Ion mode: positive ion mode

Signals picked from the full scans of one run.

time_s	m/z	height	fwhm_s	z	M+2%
130	336.931	1.3e2	5	-	-
130	514.044	1.2e2	5	-	-
130	383.935	9.1e1	5	-	-
130	419.044	8.2e1	4	-	-
130	215.466	8.0e1	4	-	-
130	335.924	7.9e1	5	-	-
130	511.038	7.8e1	4	-	-
130	456.954	7.4e1	4	-	-
130	516.044	5.9e1	4	-	-
130	512.039	5.5e1	4	-	-
130	379.935	5.3e1	4	-	-
131	147.955	1.1e2	3	-	-
131	321.051	6.9e1	4	-	-
131	282.940	5.9e1	6	-	-
132	149.938	5.8e1	9	-	-
132	308.095	4.2e1	10	-	-
133	297.088	6.7e1	6	-	-
134	323.067	5.9e1	4	-	-
134	594.046	4.2e1	5	-	-
135	186.973	1.4e2	9	-	-
135	297.082	5.3e1	3	-	-
135	178.127	1.3e2	4	-	-
135	128.954	6.7e1	21	-	-
136	128.956	4.8e1	7	-	-
137	403.022	9.7e1	5	-	-
137	249.985	5.9e1	5	-	-
137	133.978	4.0e1	20	-	-
138	149.936	4.7e1	14	-	-
138	168.048	4.3e1	6	-	-
138	184.022	3.9e1	7	-	-
138	354.004	5.1e1	3	-	-
138	148.061	4.0e1	6	-	-
139	247.991	1.0e2	7	-	-
139	322.215	6.6e1	4	-	-
139	249.989	5.9e1	3	-	-
139	180.019	5.1e1	6	-	-
140	524.009	1.9e2	4	-	-
140	224.078	1.3e2	4	-	-
140	386.132	1.1e2	3	-	-
140	667.070	8.5e1	3	-	-
